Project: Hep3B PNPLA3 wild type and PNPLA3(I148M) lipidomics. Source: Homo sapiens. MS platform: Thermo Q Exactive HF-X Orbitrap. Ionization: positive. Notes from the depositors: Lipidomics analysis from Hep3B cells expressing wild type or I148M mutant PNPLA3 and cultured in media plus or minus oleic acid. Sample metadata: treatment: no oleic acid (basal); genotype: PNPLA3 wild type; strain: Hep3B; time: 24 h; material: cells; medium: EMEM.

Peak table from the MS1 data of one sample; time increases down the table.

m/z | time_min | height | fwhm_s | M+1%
886.5592 | 8.25 | 2.7e6 | 6 | 52
387.2895 | 8.25 | 8.3e5 | 6 | 33
852.5538 | 8.31 | 1.7e6 | 13 | 59
824.5797 | 8.33 | 1.1e6 | 34 | 55
677.4947 | 8.34 | 9.8e5 | 44 | -
772.5496 | 8.36 | 7.3e5 | 20 | 55
874.5434 | 8.36 | 5.9e5 | 6 | 53
719.5703 | 8.37 | 7.8e5 | 19 | 46
774.5633 | 8.37 | 5.6e5 | 18 | -
800.5760 | 8.39 | 9.1e5 | 20 | 47
676.4912 | 8.40 | 2.5e6 | 45 | -
664.4909 | 8.40 | 1.3e6 | 15 | 37
764.5219 | 8.40 | 5.5e5 | 13 | 57
776.5763 | 8.42 | 7.3e5 | 25 | 51
687.5434 | 8.45 | 9.6e5 | 22 | 35
788.5454 | 8.47 | 7.7e5 | 10 | 37
522.3917 | 8.47 | 6.9e5 | 10 | 34
850.2506 | 8.50 | 2.3e6 | 6 | 75
774.5039 | 8.50 | 1.6e6 | 15 | 52
755.5312 | 8.50 | 1.0e6 | 14 | -
877.2614 | 8.50 | 7.2e5 | 7 | 76
271.1515 | 8.53 | 7.6e5 | 158 | -
429.3725 | 8.56 | 2.0e6 | 7 | -
430.3796 | 8.56 | 1.7e6 | 9 | 32
469.3651 | 8.56 | 1.4e6 | 6 | 41
448.3906 | 8.56 | 1.0e6 | 9 | 38
710.4752 | 8.58 | 4.3e6 | 6 | 41
717.5538 | 8.58 | 3.0e6 | 10 | 42
679.5747 | 8.58 | 1.2e6 | 18 | 57
431.3516 | 8.62 | 6.3e5 | 8 | 31
888.5748 | 8.65 | 8.6e5 | 6 | 52
352.2455 | 8.65 | 6.0e5 | 26 | 18
828.5534 | 8.67 | 3.1e6 | 15 | 57
640.5853 | 8.70 | 5.9e5 | 27 | -
313.2733 | 8.71 | 5.4e6 | 7 | 23
795.5161 | 8.71 | 3.2e6 | 7 | 50
817.4982 | 8.71 | 1.8e6 | 7 | 45
520.4333 | 8.71 | 6.9e5 | 10 | 33
668.4643 | 8.71 | 5.9e5 | 6 | 41
498.4512 | 8.73 | 1.2e6 | 8 | 31
1169.7149 | 8.73 | 9.3e5 | 7 | 60
657.5924 | 8.74 | 5.6e6 | 27 | 48
800.5194 | 8.74 | 4.6e6 | 17 | -
798.5636 | 8.74 | 3.4e6 | 14 | 48
639.5820 | 8.74 | 1.5e6 | 25 | -
758.4726 | 8.74 | 1.4e6 | 6 | 43
637.6239 | 8.74 | 1.3e6 | 25 | 47
595.4717 | 8.74 | 1.2e6 | 6 | 44
1022.6625 | 8.74 | 9.0e5 | 5 | 49
724.5279 | 8.74 | 7.6e5 | 17 | 65
690.5060 | 8.76 | 2.6e6 | 39 | -
857.5165 | 8.76 | 1.0e6 | 6 | 46
874.5429 | 8.77 | 2.6e6 | 6 | 54
597.4874 | 8.77 | 2.5e6 | 5 | 48
566.4540 | 8.79 | 3.9e6 | 16 | 32
801.5227 | 8.79 | 2.2e6 | 17 | 39
674.6193 | 8.79 | 8.9e5 | 26 | -
691.5096 | 8.80 | 1.2e6 | 22 | -
285.2421 | 8.80 | 1.0e6 | 15 | 19
750.5051 | 8.80 | 8.1e5 | 17 | -
854.5688 | 8.83 | 4.9e6 | 10 | 59
738.5295 | 8.85 | 1.8e6 | 9 | 45
865.4960 | 8.85 | 1.2e6 | 11 | -
721.5007 | 8.85 | 9.8e5 | 12 | 40
1659.0841 | 8.87 | 1.2e6 | 9 | 98
894.5856 | 8.87 | 6.4e5 | 11 | -
623.5027 | 8.88 | 2.0e6 | 8 | 49
859.4823 | 8.88 | 1.4e6 | 10 | 52
573.4874 | 8.88 | 6.7e5 | 6 | 36
702.5065 | 8.89 | 5.9e6 | 20 | 41
803.5213 | 8.89 | 3.3e6 | 10 | 38
900.5589 | 8.89 | 3.0e6 | 8 | 52
878.5690 | 8.89 | 2.6e6 | 9 | 47
722.5329 | 8.89 | 2.3e6 | 12 | -
750.5639 | 8.89 | 1.9e6 | 10 | 57
824.5789 | 8.89 | 1.4e6 | 15 | 53
712.5272 | 8.89 | 9.9e5 | 12 | 39
649.5188 | 8.89 | 9.3e5 | 10 | 49
883.5327 | 8.89 | 9.2e5 | 8 | 54
726.5060 | 8.89 | 8.2e5 | 38 | -
782.5425 | 8.89 | 7.1e5 | 14 | -
866.5002 | 8.89 | 6.6e5 | 11 | -
1496.0675 | 8.89 | 5.9e5 | 8 | 106
697.5250 | 8.91 | 5.4e6 | 10 | 36
713.4964 | 8.92 | 6.2e5 | 10 | 70
782.4964 | 8.96 | 5.8e6 | 8 | 44
311.2578 | 9.03 | 5.3e6 | 16 | 20
684.6113 | 9.03 | 1.2e6 | 92 | -
639.5822 | 9.03 | 1.1e6 | 23 | 43
725.6877 | 9.03 | 6.7e5 | 33 | -
674.6197 | 9.03 | 6.4e5 | 32 | -
764.5437 | 9.05 | 7.3e6 | 14 | 46
657.5924 | 9.05 | 4.6e6 | 24 | 49
747.5167 | 9.05 | 2.9e6 | 14 | 36
769.4991 | 9.05 | 1.4e6 | 12 | 48
808.5128 | 9.06 | 1.3e6 | 11 | 45
611.5032 | 9.08 | 5.6e5 | 6 | 34
888.5591 | 9.08 | 5.5e5 | 6 | 58
706.4798 | 9.11 | 1.3e6 | 7 | 44
772.5480 | 9.12 | 5.5e5 | 30 | -
1153.7200 | 9.14 | 2.3e6 | 6 | 74
814.5590 | 9.14 | 1.8e6 | 12 | 49
637.6240 | 9.14 | 9.6e5 | 19 | 47
531.4075 | 9.14 | 6.6e5 | 14 | 33
836.4631 | 9.14 | 6.0e5 | 11 | 41
864.5745 | 9.15 | 2.0e6 | 9 | 61
673.3726 | 9.15 | 1.1e6 | 13 | -
365.3049 | 9.15 | 8.4e5 | 8 | 35
1356.0076 | 9.15 | 6.7e5 | 8 | 69
847.5476 | 9.15 | 5.7e5 | 9 | -
716.4628 | 9.17 | 2.0e6 | 11 | 45
683.7019 | 9.17 | 1.1e6 | 13 | -
679.5662 | 9.17 | 7.8e5 | 11 | -
707.0214 | 9.17 | 7.1e5 | 9 | -
214.3674 | 9.17 | 7.1e5 | 13 | -
768.4756 | 9.17 | 6.8e5 | 11 | -
361.2735 | 9.17 | 6.6e5 | 13 | -
696.1593 | 9.17 | 5.9e5 | 11 | -
739.5135 | 9.18 | 1.1e6 | 10 | -
758.4719 | 9.20 | 1.1e6 | 6 | 43
595.4721 | 9.20 | 9.8e5 | 7 | 57
750.5654 | 9.21 | 2.1e6 | 13 | 41
800.5791 | 9.21 | 1.4e6 | 12 | 46
840.5735 | 9.24 | 2.9e6 | 12 | 54
659.5130 | 9.24 | 9.7e5 | 16 | 28
636.4589 | 9.24 | 6.0e5 | 11 | 52
822.5687 | 9.24 | 6.0e5 | 21 | -
826.5348 | 9.27 | 3.4e6 | 14 | 51
1382.0219 | 9.27 | 6.7e5 | 11 | 83
387.2890 | 9.29 | 1.2e6 | 14 | 24
788.5191 | 9.29 | 1.2e6 | 13 | -
1010.6622 | 9.30 | 7.7e5 | 6 | 47
823.5479 | 9.30 | 7.5e5 | 10 | -
788.4754 | 9.30 | 5.9e5 | 15 | -
634.4794 | 9.32 | 9.5e5 | 16 | -
710.5297 | 9.32 | 5.7e5 | 14 | 120
742.4776 | 9.33 | 2.6e6 | 21 | -
717.5258 | 9.33 | 1.3e6 | 24 | 38
862.4782 | 9.33 | 8.1e5 | 22 | 53
337.2733 | 9.35 | 2.3e6 | 30 | 32
748.5535 | 9.35 | 1.9e6 | 32 | 53
699.0902 | 9.35 | 1.6e6 | 14 | -
1408.0362 | 9.35 | 1.3e6 | 15 | -
1466.0197 | 9.35 | 1.2e6 | 7 | 111
705.5830 | 9.35 | 9.5e5 | 14 | -
883.5328 | 9.36 | 4.5e6 | 5 | 52
784.4875 | 9.36 | 1.9e6 | 8 | 43
905.5158 | 9.36 | 1.5e6 | 6 | 67
774.5354 | 9.36 | 5.8e5 | 14 | -
724.4915 | 9.38 | 1.8e6 | 8 | 48
621.4865 | 9.38 | 1.7e6 | 7 | 49
743.4802 | 9.38 | 1.1e6 | 15 | -
794.4928 | 9.38 | 8.2e5 | 18 | -
817.5772 | 9.38 | 6.1e5 | 11 | -
1587.0482 | 9.38 | 5.6e5 | 5 | 76
704.5796 | 9.39 | 2.3e6 | 21 | -
812.5233 | 9.39 | 1.5e6 | 7 | 50
1409.0403 | 9.39 | 1.2e6 | 13 | 49
704.6164 | 9.39 | 1.1e6 | 21 | -
880.5849 | 9.41 | 2.6e6 | 13 | 67
874.5578 | 9.41 | 1.2e6 | 10 | 67
227.0702 | 9.41 | 9.4e5 | 258 | -
363.2890 | 9.41 | 6.0e5 | 12 | -
649.5184 | 9.42 | 3.7e6 | 9 | 52
521.4566 | 9.42 | 6.8e5 | 9 | -
700.0798 | 9.42 | 6.8e5 | 21 | -
662.4752 | 9.44 | 6.8e6 | 7 | 40
909.5471 | 9.44 | 1.6e6 | 9 | 60
698.5562 | 9.44 | 8.5e5 | 9 | -
748.5132 | 9.44 | 6.2e5 | 11 | -
760.6341 | 9.44 | 6.0e5 | 14 | -
926.5745 | 9.45 | 5.6e6 | 9 | 51
710.0239 | 9.45 | 1.3e6 | 16 | -
1458.0521 | 9.45 | 7.7e5 | 11 | 99
214.3710 | 9.47 | 9.1e5 | 15 | -
1435.0564 | 9.47 | 8.9e5 | 11 | 56
792.4917 | 9.47 | 7.5e5 | 13 | 63
931.5297 | 9.47 | 6.8e5 | 7 | 70
761.5855 | 9.48 | 6.6e5 | 47 | -
682.4802 | 9.50 | 1.2e6 | 7 | 42
750.5066 | 9.51 | 6.7e6 | 8 | 48
1484.0662 | 9.53 | 7.0e5 | 15 | -
1538.0422 | 9.53 | 6.7e5 | 11 | -
353.3050 | 9.53 | 6.5e5 | 8 | -
549.4872 | 9.54 | 3.7e6 | 6 | 39
623.5024 | 9.54 | 3.1e6 | 9 | 51
830.4980 | 9.54 | 2.6e6 | 8 | 55
768.4932 | 9.54 | 2.3e6 | 16 | 52
1434.0510 | 9.54 | 1.1e6 | 14 | -
734.4732 | 9.54 | 8.1e5 | 8 | -
795.5133 | 9.54 | 5.6e5 | 28 | -
677.5589 | 9.56 | 3.8e6 | 12 | 41
663.6395 | 9.56 | 6.1e5 | 77 | -
566.4182 | 9.57 | 2.5e6 | 7 | 37
571.4712 | 9.57 | 1.5e6 | 6 | -
742.5377 | 9.59 | 3.3e6 | 39 | -
608.4643 | 9.59 | 2.1e6 | 14 | 52
576.5064 | 9.59 | 2.1e6 | 9 | 29
700.5271 | 9.59 | 1.4e6 | 12 | -
313.2734 | 9.59 | 1.2e6 | 17 | 21
857.5134 | 9.59 | 9.6e5 | 9 | -
524.5036 | 9.59 | 7.2e5 | 9 | -
246.1012 | 9.59 | 5.7e5 | 16 | -
852.5582 | 9.60 | 4.5e6 | 9 | 59
790.5578 | 9.60 | 4.3e6 | 25 | 44
773.5306 | 9.60 | 1.5e6 | 25 | 39
774.5721 | 9.60 | 1.5e6 | 29 | 50
818.5072 | 9.60 | 1.2e6 | 9 | 40
856.5103 | 9.60 | 8.1e5 | 8 | -
1485.0698 | 9.60 | 6.3e5 | 16 | -
547.4712 | 9.62 | 1.5e6 | 9 | 52
814.5589 | 9.62 | 7.1e5 | 8 | 52
710.4737 | 9.62 | 7.1e5 | 6 | -
1418.0178 | 9.62 | 7.0e5 | 6 | -
730.6571 | 9.62 | 5.9e5 | 19 | -
730.4611 | 9.63 | 2.0e6 | 26 | 45
924.2698 | 9.63 | 1.4e6 | 6 | 93
1510.0837 | 9.63 | 8.1e5 | 12 | 80
1460.0648 | 9.63 | 7.5e5 | 22 | 83
736.5468 | 9.63 | 6.6e5 | 25 | -
701.5303 | 9.63 | 5.6e5 | 15 | -
801.5961 | 9.65 | 8.2e5 | 12 | -
820.5088 | 9.65 | 6.7e5 | 17 | -
833.5747 | 9.65 | 6.0e5 | 22 | -
780.6380 | 9.66 | 1.0e6 | 12 | -
776.5777 | 9.66 | 9.0e5 | 27 | 44
784.5663 | 9.66 | 6.6e5 | 14 | -
726.5432 | 9.68 | 1.7e6 | 13 | -
734.5507 | 9.69 | 9.3e5 | 25 | -
1589.0612 | 9.69 | 8.5e5 | 6 | 95
730.6368 | 9.69 | 7.6e5 | 24 | -
881.5146 | 9.71 | 4.0e6 | 7 | 56
788.5220 | 9.71 | 3.9e6 | 11 | 65
1597.0320 | 9.71 | 2.5e6 | 4 | 103
760.4866 | 9.71 | 2.2e6 | 10 | 51
1735.0855 | 9.71 | 1.5e6 | 5 | 92
1040.6729 | 9.71 | 1.3e6 | 8 | 44
724.7974 | 9.71 | 1.1e6 | 23 | -
897.4815 | 9.71 | 1.0e6 | 5 | -
812.5433 | 9.71 | 8.8e5 | 9 | 52
1639.0805 | 9.71 | 7.3e5 | 5 | 80
799.5699 | 9.71 | 6.0e5 | 9 | -
597.4875 | 9.72 | 5.2e6 | 9 | 38
1227.7571 | 9.72 | 3.9e6 | 7 | 63
778.5620 | 9.72 | 1.9e6 | 7 | -
523.4721 | 9.72 | 1.8e6 | 7 | 37
743.5404 | 9.72 | 1.5e6 | 41 | -
1244.7826 | 9.72 | 1.5e6 | 7 | 75
1249.7377 | 9.72 | 1.4e6 | 8 | 67
721.5854 | 9.72 | 1.1e6 | 13 | 49
676.5267 | 9.72 | 8.5e5 | 20 | -
1476.0049 | 9.72 | 8.3e5 | 7 | 114
369.3510 | 9.72 | 6.8e5 | 14 | -
580.4699 | 9.72 | 5.9e5 | 14 | -
1719.0623 | 9.72 | 5.7e5 | 4 | -
325.2734 | 9.74 | 1.9e6 | 14 | 34
1468.0374 | 9.74 | 1.4e6 | 10 | 81
1761.1006 | 9.74 | 1.2e6 | 6 | 83
736.3404 | 9.74 | 1.1e6 | 10 | -
1518.0505 | 9.74 | 7.4e5 | 7 | 94
708.5536 | 9.74 | 6.2e5 | 7 | -
767.5984 | 9.74 | 5.9e5 | 24 | -
750.5637 | 9.75 | 2.4e6 | 11 | 50
761.5317 | 9.75 | 1.3e6 | 10 | 42
786.6003 | 9.75 | 8.8e5 | 36 | -
1620.0375 | 9.75 | 7.6e5 | 13 | -
727.5456 | 9.75 | 7.1e5 | 15 | -
840.5738 | 9.77 | 4.6e6 | 12 | 47
387.2888 | 9.77 | 2.0e6 | 11 | -
1623.0477 | 9.77 | 1.8e6 | 5 | 104
736.3469 | 9.77 | 1.1e6 | 23 | -
826.5945 | 9.77 | 9.4e5 | 19 | 49
1615.0793 | 9.77 | 8.7e5 | 8 | -
684.2962 | 9.77 | 6.3e5 | 8 | -
711.5403 | 9.78 | 5.5e6 | 12 | 46
823.5481 | 9.78 | 1.2e6 | 12 | 47
689.6286 | 9.78 | 1.0e6 | 8 | -
690.5050 | 9.78 | 6.6e5 | 10 | -
907.5303 | 9.80 | 4.8e6 | 10 | 60
816.5735 | 9.80 | 1.6e6 | 21 | 50
1787.1181 | 9.80 | 1.4e6 | 7 | 113
923.4966 | 9.80 | 1.2e6 | 8 | 50
766.5949 | 9.80 | 8.8e5 | 21 | -
363.2889 | 9.80 | 8.2e5 | 17 | -
694.8820 | 9.80 | 6.2e5 | 11 | -
1619.0358 | 9.80 | 6.1e5 | 12 | -
838.5574 | 9.81 | 1.3e6 | 7 | 45
888.5570 | 9.81 | 9.7e5 | 8 | -
929.5114 | 9.81 | 7.8e5 | 8 | -
1616.0811 | 9.81 | 7.0e5 | 8 | -
388.2924 | 9.81 | 5.5e5 | 14 | -
764.5202 | 9.84 | 5.0e6 | 8 | 59
928.5916 | 9.85 | 2.1e6 | 10 | 69
911.5649 | 9.85 | 5.7e5 | 8 | -
1669.0508 | 9.87 | 8.7e5 | 4 | 75
794.5076 | 9.87 | 7.9e5 | 10 | -
652.5383 | 9.87 | 6.6e5 | 8 | -
704.6328 | 9.87 | 6.0e5 | 14 | -
536.5034 | 9.89 | 8.3e5 | 14 | 47
814.5362 | 9.90 | 1.2e6 | 12 | 60
800.5886 | 9.90 | 9.9e5 | 14 | -
1568.0179 | 9.90 | 9.9e5 | 5 | 64
880.5852 | 9.90 | 9.0e5 | 10 | 53
282.2788 | 9.90 | 7.1e5 | 15 | -
757.4897 | 9.90 | 6.8e5 | 7 | -
1518.0034 | 9.90 | 5.6e5 | 5 | 147
738.5317 | 9.91 | 3.4e6 | 5 | 47
806.4982 | 9.91 | 2.7e6 | 8 | 53
756.4747 | 9.91 | 1.7e6 | 12 | 40
760.5818 | 9.91 | 1.2e6 | 254 | -
651.5344 | 9.91 | 1.2e6 | 10 | -
756.6340 | 9.91 | 9.7e5 | 11 | -
779.5388 | 9.93 | 4.7e6 | 14 | -
721.5019 | 9.93 | 1.8e6 | 8 | 41
743.4830 | 9.93 | 9.6e5 | 10 | -
720.4952 | 9.93 | 7.1e5 | 6 | -
719.5706 | 9.95 | 3.1e6 | 7 | 47
879.5779 | 9.95 | 1.2e6 | 11 | -
764.5461 | 9.96 | 2.2e6 | 5 | -
722.5329 | 9.96 | 1.5e6 | 11 | -
573.4878 | 9.96 | 1.4e6 | 8 | 47
686.5565 | 9.98 | 9.7e5 | 7 | -
722.5692 | 9.99 | 1.3e6 | 18 | -
704.5780 | 9.99 | 9.2e5 | 12 | -
938.5096 | 9.99 | 5.8e5 | 4 | -
668.5474 | 9.99 | 5.5e5 | 4 | -
575.5032 | 10.00 | 5.8e6 | 21 | 46
878.5741 | 10.00 | 2.3e6 | 10 | -
1494.0512 | 10.00 | 9.3e5 | 7 | 99
602.5219 | 10.00 | 9.2e5 | 10 | -
861.5471 | 10.00 | 7.4e5 | 7 | -
1564.0618 | 10.00 | 6.9e5 | 8 | 130
708.5356 | 10.00 | 6.2e5 | 7 | -
792.0449 | 10.02 | 1.7e6 | 11 | -
747.5178 | 10.02 | 1.2e6 | 9 | -
832.5108 | 10.02 | 1.2e6 | 9 | -
1590.0677 | 10.04 | 1.6e6 | 10 | 101
780.7119 | 10.04 | 1.6e6 | 11 | -
1514.0396 | 10.04 | 9.8e5 | 10 | 84
1484.0676 | 10.04 | 9.8e5 | 8 | 95
822.5239 | 10.04 | 6.4e5 | 7 | -
780.6192 | 10.05 | 6.6e6 | 13 | 48
781.6409 | 10.05 | 4.5e6 | 13 | -
836.5443 | 10.05 | 4.3e6 | 10 | -
824.5923 | 10.05 | 3.5e6 | 13 | 55
819.5119 | 10.05 | 2.7e6 | 15 | -
715.5735 | 10.05 | 2.3e6 | 18 | -
1510.0822 | 10.05 | 1.8e6 | 10 | 108
780.9699 | 10.05 | 1.5e6 | 7 | 54
803.0369 | 10.05 | 1.5e6 | 9 | -
870.5224 | 10.05 | 1.2e6 | 11 | -
1192.8090 | 10.05 | 1.2e6 | 8 | 126
1590.0764 | 10.05 | 1.1e6 | 8 | 147
1472.0680 | 10.05 | 1.1e6 | 8 | 108
800.0293 | 10.05 | 1.0e6 | 10 | -
882.5988 | 10.06 | 2.9e6 | 13 | 83
775.2057 | 10.06 | 2.8e6 | 12 | -
787.9855 | 10.06 | 2.8e6 | 11 | -
1536.1001 | 10.06 | 2.0e6 | 12 | 82
1582.0813 | 10.06 | 1.8e6 | 12 | 122
1181.3159 | 10.06 | 1.1e6 | 7 | 123
809.5273 | 10.06 | 6.7e5 | 7 | -
791.5424 | 10.08 | 2.4e6 | 8 | -
409.7535 | 10.08 | 1.6e6 | 7 | 42
774.2158 | 10.09 | 7.3e6 | 11 | -
786.9688 | 10.09 | 7.0e6 | 11 | -
818.5081 | 10.09 | 4.6e6 | 13 | -
702.5352 | 10.09 | 1.4e6 | 56 | -
520.5083 | 10.09 | 1.3e6 | 12 | -
716.5794 | 10.09 | 1.3e6 | 14 | -
799.5285 | 10.09 | 1.1e6 | 9 | -
789.0000 | 10.09 | 1.1e6 | 10 | -
781.1602 | 10.09 | 1.1e6 | 16 | 124
1041.7018 | 10.11 | 2.8e6 | 9 | 93
1046.6583 | 10.11 | 1.8e6 | 12 | 63
837.5448 | 10.11 | 1.7e6 | 12 | 47
780.3712 | 10.11 | 1.5e6 | 10 | -
1006.6694 | 10.11 | 1.2e6 | 9 | 71
780.3961 | 10.11 | 1.2e6 | 7 | -
1542.0679 | 10.11 | 9.4e5 | 23 | -
1564.1118 | 10.11 | 7.4e5 | 5 | -
757.5156 | 10.11 | 7.3e5 | 13 | -
1498.0878 | 10.12 | 2.5e6 | 10 | 90
864.5075 | 10.12 | 1.1e6 | 12 | -
820.5140 | 10.12 | 9.8e5 | 13 | -
1558.0775 | 10.12 | 6.2e5 | 7 | -
1612.1304 | 10.14 | 8.1e5 | 7 | -
828.5509 | 10.15 | 6.8e6 | 14 | 58
1586.1153 | 10.15 | 3.8e6 | 12 | 104
721.5476 | 10.15 | 3.4e6 | 24 | -
814.5574 | 10.15 | 1.4e6 | 10 | -
723.5145 | 10.15 | 1.4e6 | 5 | -
844.5263 | 10.15 | 1.3e6 | 12 | -
782.4759 | 10.15 | 1.1e6 | 5 | -
1556.0748 | 10.15 | 1.1e6 | 3 | -
524.5032 | 10.15 | 1.1e6 | 5 | -
201.6433 | 10.15 | 7.5e5 | 11 | -
637.5200 | 10.15 | 6.3e5 | 5 | -
201.6387 | 10.15 | 5.9e5 | 11 | -
852.5578 | 10.17 | 1.6e6 | 6 | -
